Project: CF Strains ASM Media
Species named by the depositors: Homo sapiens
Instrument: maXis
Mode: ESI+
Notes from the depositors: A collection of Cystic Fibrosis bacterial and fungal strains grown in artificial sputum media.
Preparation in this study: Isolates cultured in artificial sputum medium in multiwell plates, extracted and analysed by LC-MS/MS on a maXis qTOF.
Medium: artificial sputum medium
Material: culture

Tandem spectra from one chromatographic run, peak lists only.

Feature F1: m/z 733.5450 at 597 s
    733.541  100
    194.999  30
    242.291  21
    184.076  20
    400.741  18
    87.043  18
    235.157  17
    679.807  16
    730.462  15
    350.955  15
    224.171  14
    590.528  14
    178.118  14
    338.214  14

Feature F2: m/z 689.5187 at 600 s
    689.521  100
    190.901  20
    311.296  18
    101.060  16
    460.292  16
    205.106  16
    281.057  16
    350.966  16
    438.216  16
    353.047  15
    687.421  15
    145.098  15
    259.169  15
    207.127  15

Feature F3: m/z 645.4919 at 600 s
    645.492  100
    361.274  8
    109.101  8
    572.447  8
    135.003  7
    122.016  7
    249.130  6
    589.272  6
    643.431  6
    643.320  6
    255.277  6
    529.359  6
    507.465  6
    99.071  6

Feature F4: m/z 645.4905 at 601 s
    645.495  100
    507.439  26
    120.966  22
    643.472  12
    86.103  12
    133.083  12
    163.145  12
    234.934  10
    365.138  10
    487.315  10
    463.428  10
    137.055  10
    457.290  10
    97.099  10

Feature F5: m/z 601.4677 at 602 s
    601.463  100
    599.912  10
    177.090  9
    242.285  9
    461.385  9
    249.077  9
    499.307  9
    233.070  9
    394.226  9
    403.348  8
    234.167  8
    269.152  8
    596.523  8
    599.454  8

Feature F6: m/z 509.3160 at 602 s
    509.316  100
    254.284  29
    284.298  28
    464.509  22
    101.072  21
    325.160  19
    492.555  19
    282.235  18
    419.365  16
    130.096  16
    336.804  16
    98.104  15
    311.292  15
    226.023  15

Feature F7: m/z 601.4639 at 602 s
    601.465  100
    111.041  11
    139.075  10
    431.271  9
    97.077  9
    173.043  9
    256.192  9
    284.916  9
    357.145  8
    284.178  8
    285.299  8
    300.198  8
    315.088  8
    441.359  8

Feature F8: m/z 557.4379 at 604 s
    557.439  100
    457.296  9
    135.005  8
    172.040  7
    298.265  7
    518.978  7
    225.133  6
    184.888  6
    256.265  6
    132.992  6
    284.322  6
    199.177  6
    371.275  6
    359.188  6

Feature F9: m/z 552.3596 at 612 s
    550.625  100
    552.358  86
    283.263  37
    274.170  28
    124.114  28
    296.259  20
    226.253  18
    242.139  17
    121.062  17
    107.964  16
    100.075  15
    99.117  15
    533.327  14
    87.041  14

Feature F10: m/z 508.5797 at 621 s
    508.578  100
    123.112  24
    107.983  17
    109.097  17
    140.966  16
    85.103  15
    274.263  14
    426.818  13
    319.070  12
    379.239  12
    284.151  12
    235.779  12
    464.511  12
    246.858  12

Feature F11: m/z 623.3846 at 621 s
    511.269  100
    455.189  64
    540.010  62
    567.318  54
    621.421  40
    621.384  39
    574.364  38
    568.329  36
    119.080  32
    264.266  29
    162.052  28
    456.208  28
    620.358  28
    607.418  27

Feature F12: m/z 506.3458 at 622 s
    503.286  100
    504.519  71
    490.550  52
    270.975  52
    176.073  50
    186.926  48
    172.142  47
    339.264  45
    256.260  44
    310.318  43
    338.243  43
    338.989  43
    457.271  43
    135.000  42

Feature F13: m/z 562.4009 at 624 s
    282.279  100
    310.311  75
    363.174  29
    281.295  27
    299.306  21
    327.333  18
    311.318  17
    560.522  16
    309.326  14
    559.514  12
    419.236  11
    283.283  11
    364.174  9
    559.379  9

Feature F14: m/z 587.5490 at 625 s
    587.547  100
    242.285  4
    133.083  4
    585.450  4
    268.816  4
    124.120  4
    151.146  4
    339.099  4
    507.315  4
    313.287  4
    485.557  4
    506.076  4
    184.885  4
    301.177  4

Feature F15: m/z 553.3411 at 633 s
    497.279  100
    550.625  59
    498.284  31
    551.632  31
    312.816  12
    282.335  12
    441.212  12
    284.302  11
    311.302  10
    354.258  10
    304.314  10
    499.281  9
    324.003  9
    284.812  9

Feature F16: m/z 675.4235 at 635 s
    675.421  100
    119.089  14
    368.996  14
    534.472  12
    162.136  11
    87.043  11
    436.283  11
    534.526  11
    334.997  10
    285.245  10
    333.195  10
    305.146  9
    379.277  9
    591.460  9

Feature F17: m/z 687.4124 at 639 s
    687.413  100
    685.430  20
    225.879  12
    67.021  10
    82.947  9
    175.054  9
    568.031  8
    537.378  8
    87.044  8
    190.898  8
    117.093  8
    209.913  7
    184.888  7
    346.226  7

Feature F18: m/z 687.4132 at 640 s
    687.413  100
    685.437  23
    205.107  17
    203.135  14
    419.246  13
    592.358  13
    645.266  12
    116.080  12
    284.821  12
    481.233  12
    685.701  12
    619.379  12
    309.194  11
    233.042  11

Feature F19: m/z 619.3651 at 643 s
    619.364  100
    617.507  34
    300.801  23
    284.292  22
    559.516  22
    289.978  21
    540.015  21
    581.007  21
    560.513  21
    412.970  21
    295.108  20
    415.968  20
    133.090  20
    162.996  20

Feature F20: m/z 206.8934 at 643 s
    150.066  100
    124.086  26
    148.087  18
    123.080  15
    109.052  15
    166.093  14
    149.056  13
    126.067  12
    162.095  12
    124.060  11
    163.099  11
    152.096  10
    190.103  10
    181.094  10

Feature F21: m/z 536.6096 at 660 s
    282.281  100
    536.609  33
    299.307  20
    281.297  17
    283.284  17
    534.561  11
    482.527  10
    132.134  6
    90.979  6
    209.882  6
    318.798  6
    216.918  6
    298.345  6
    212.027  5

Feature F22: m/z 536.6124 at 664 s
    282.280  100
    536.617  69
    281.298  34
    283.284  21
    299.304  15
    318.783  14
    307.317  14
    533.556  14
    534.568  13
    109.099  13
    253.302  13
    353.361  13
    281.269  13
    202.094  13

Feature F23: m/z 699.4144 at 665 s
    699.414  100
    686.520  8
    174.187  8
    120.089  7
    195.009  7
    618.675  7
    147.054  6
    441.961  6
    563.399  6
    311.287  6
    526.080  6
    328.769  6
    561.999  6
    639.625  6

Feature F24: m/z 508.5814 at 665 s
    508.580  100
    256.263  25
    390.344  10
    506.529  9
    342.991  9
    282.321  9
    505.294  9
    404.986  8
    170.191  8
    256.296  8
    107.964  8
    320.193  8
    129.051  8
    269.266  8

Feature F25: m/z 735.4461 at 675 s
    735.455  100
    498.285  31
    497.273  29
    216.920  23
    123.964  19
    270.974  19
    250.135  18
    302.063  17
    499.274  16
    298.859  15
    316.865  14
    320.869  14
    539.943  14
    370.923  14

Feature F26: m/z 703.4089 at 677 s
    671.380  100
    483.231  34
    672.383  31
    703.403  29
    685.408  17
    701.422  16
    701.468  14
    700.442  12
    179.176  11
    495.250  11
    120.085  11
    273.181  11
    324.909  11
    646.379  11

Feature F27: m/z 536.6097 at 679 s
    536.612  100
    282.278  91
    426.802  23
    283.279  22
    534.572  21
    336.801  20
    256.259  20
    281.298  17
    118.965  17
    286.308  16
    175.960  15
    451.012  15
    316.787  15
    134.999  13

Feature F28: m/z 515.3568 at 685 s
    515.354  100
    473.271  24
    256.276  18
    95.086  17
    137.069  17
    233.079  17
    177.019  15
    226.891  15
    363.791  14
    473.794  14
    208.881  14
    364.353  14
    415.803  14
    218.922  13

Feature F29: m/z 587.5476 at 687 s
    587.549  100
    132.983  21
    162.049  15
    171.131  13
    251.060  12
    184.980  10
    127.150  10
    311.839  10
    119.085  9
    96.989  9
    345.964  9
    530.461  9
    303.073  9
    543.066  9

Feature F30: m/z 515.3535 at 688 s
    515.352  100
    256.261  38
    469.314  17
    136.009  17
    210.009  16
    312.802  16
    283.258  15
    304.931  15
    415.806  14
    513.229  14
    186.896  14
    488.926  14
    208.898  14
    299.117  14

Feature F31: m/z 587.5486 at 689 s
    587.546  100
    331.231  13
    136.009  11
    135.000  11
    227.154  11
    217.929  11
    284.268  11
    346.948  10
    348.141  10
    501.453  10
    357.141  10
    585.494  10
    280.304  9
    216.921  9

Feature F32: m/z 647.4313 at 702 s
    608.423  100
    647.434  27
    609.425  22
    226.953  13
    473.198  9
    610.402  8
    286.812  8
    287.162  8
    487.895  8
    264.266  7
    531.383  7
    423.287  7
    242.848  7
    354.236  7

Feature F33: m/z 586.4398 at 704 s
    474.315  100
    418.252  53
    530.378  37
    475.316  32
    531.379  24
    362.189  16
    419.252  13
    532.378  11
    306.126  11
    216.929  8
    135.002  6
    363.176  6
    282.160  6
    217.924  5

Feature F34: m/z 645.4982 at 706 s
    608.421  100
    80.948  12
    611.881  11
    304.259  11
    452.974  11
    134.996  10
    187.123  10
    242.855  10
    264.266  10
    208.893  9
    209.020  9
    361.048  9
    393.304  9
    387.025  8

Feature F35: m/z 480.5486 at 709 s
    480.547  100
    158.964  16
    339.971  13
    163.048  12
    176.061  12
    228.235  12
    162.141  11
    422.656  11
    423.314  11
    140.902  10
    256.259  10
    312.320  10
    183.100  9
    318.307  9

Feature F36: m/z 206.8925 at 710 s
    150.066  100
    166.095  40
    148.081  16
    149.069  14
    123.081  14
    165.115  12
    107.066  12
    132.060  12
    124.091  11
    83.061  11
    151.072  11
    150.104  11
    135.972  10
    205.143  9

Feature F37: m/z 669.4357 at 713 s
    669.439  100
    667.459  18
    159.137  17
    154.122  15
    175.138  15
    332.963  15
    384.982  15
    87.041  14
    145.117  14
    332.831  13
    233.173  13
    583.467  13
    454.938  13
    189.030  12

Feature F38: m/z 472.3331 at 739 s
    198.997  100
    353.104  93
    184.978  76
    297.178  74
    472.331  74
    296.137  71
    316.986  70
    200.948  69
    443.136  69
    243.146  67
    284.943  67
    383.111  67
    469.344  67
    162.045  63

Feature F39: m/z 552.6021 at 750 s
    550.628  100
    135.002  15
    87.047  14
    530.338  12
    247.133  12
    132.992  11
    210.894  11
    270.278  10
    282.940  10
    282.315  10
    533.373  10
    254.291  10
    271.879  10
    327.188  10

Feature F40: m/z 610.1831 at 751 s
    355.069  100
    299.061  53
    357.064  46
    285.009  38
    356.069  34
    300.061  30
    239.094  30
    147.064  29
    400.979  28
    415.041  28
    149.043  26
    267.002  25
    419.992  21
    223.066  21

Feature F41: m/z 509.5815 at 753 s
    509.584  100
    282.274  63
    506.526  63
    256.269  57
    135.005  50
    226.252  46
    176.068  44
    287.161  43
    287.963  42
    398.173  41
    408.778  41
    134.016  41
    151.018  41
    336.799  41

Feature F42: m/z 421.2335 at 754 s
    284.290  100
    172.173  88
    285.302  84
    221.054  83
    200.200  77
    321.146  72
    146.984  68
    246.933  66
    308.684  62
    184.889  61
    177.093  60
    195.171  59
    270.285  59
    327.307  58

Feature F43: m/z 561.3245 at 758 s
    561.323  100
    559.518  67
    559.379  38
    107.966  16
    275.288  16
    310.314  16
    372.817  16
    559.598  16
    358.965  16
    135.005  14
    126.018  14
    191.064  14
    515.328  14
    517.416  14

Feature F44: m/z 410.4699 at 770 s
    410.473  100
    396.349  12
    90.987  11
    158.154  11
    317.255  11
    169.192  10
    138.090  9
    218.167  9
    163.051  8
    270.155  8
    371.158  7
    186.226  6
    135.003  6
    107.967  5

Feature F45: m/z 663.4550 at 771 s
    495.269  100
    551.330  92
    439.204  49
    607.390  41
    552.332  37
    663.453  36
    496.270  26
    497.280  25
    608.390  25
    394.753  15
    135.003  14
    440.201  14
    430.784  14
    363.175  13

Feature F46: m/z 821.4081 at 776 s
    685.434  100
    686.436  69
    158.189  13
    158.116  13
    818.609  8
    751.057  7
    818.569  7
    485.482  7
    686.521  7
    174.954  7
    158.153  6
    275.041  6
    161.072  6
    670.468  6

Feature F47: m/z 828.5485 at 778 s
    166.099  100
    124.088  43
    165.113  27
    167.098  23
    164.116  10
    685.442  9
    688.444  8
    260.982  8
    607.397  7
    507.779  7
    394.891  6
    148.086  6
    166.134  6
    168.101  6

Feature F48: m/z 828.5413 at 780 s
    166.099  100
    167.099  36
    124.088  18
    165.115  17
    685.440  13
    163.099  12
    120.081  12
    135.008  11
    332.869  11
    825.668  11
    824.529  11
    107.058  11
    701.419  11
    216.921  10

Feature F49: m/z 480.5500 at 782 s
    480.551  100
    180.790  23
    216.924  22
    135.004  19
    140.978  19
    256.266  19
    217.044  18
    176.065  18
    352.898  17
    210.998  16
    242.849  16
    247.014  16
    422.265  16
    226.956  16

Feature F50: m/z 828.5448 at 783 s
    166.097  100
    78.873  13
    254.826  13
    80.944  12
    90.979  12
    227.202  11
    167.094  10
    148.080  10
    312.904  10
    165.114  10
    701.019  10
    113.933  9
    388.822  9
    483.886  9

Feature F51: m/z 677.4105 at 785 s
    551.328  100
    607.389  64
    495.265  64
    663.454  43
    608.395  19
    552.333  18
    496.267  13
    677.411  12
    553.330  10
    664.450  9
    439.207  8
    551.396  7
    631.404  7
    392.424  5

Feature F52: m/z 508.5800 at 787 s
    508.578  100
    147.857  13
    283.268  12
    178.010  11
    90.977  11
    132.987  11
    299.128  11
    505.503  10
    194.046  9
    226.950  9
    176.081  9
    254.277  9
    341.167  9
    186.883  9

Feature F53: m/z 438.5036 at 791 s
    438.501  100
    381.146  10
    97.105  9
    216.927  9
    218.917  8
    164.909  8
    355.150  8
    107.969  8
    436.184  8
    140.064  7
    311.191  7
    185.890  6
    180.026  6
    184.888  6

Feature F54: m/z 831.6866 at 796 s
    184.074  100
    185.078  14
    689.644  13
    124.999  9
    690.650  9
    215.063  8
    762.503  8
    184.105  8
    691.649  8
    86.098  8
    432.757  7
    328.723  7
    256.873  7
    430.675  7

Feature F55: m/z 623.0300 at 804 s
    540.008  100
    623.036  86
    558.014  68
    415.975  67
    393.966  60
    455.985  58
    395.975  52
    475.989  51
    351.958  50
    270.942  45
    289.951  44
    375.955  44
    112.997  42
    340.136  42

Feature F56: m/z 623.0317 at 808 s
    540.005  100
    623.032  66
    455.986  49
    477.990  41
    415.969  35
    541.009  32
    248.976  24
    393.963  22
    416.958  22
    479.002  21
    475.990  21
    533.473  20
    397.865  19
    402.103  19

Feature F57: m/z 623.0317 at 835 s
    623.031  100
    540.006  87
    477.985  44
    455.991  30
    331.955  29
    558.008  28
    541.007  24
    475.994  24
    394.968  23
    495.985  23
    290.928  23
    415.966  18
    200.841  17
    301.829  16
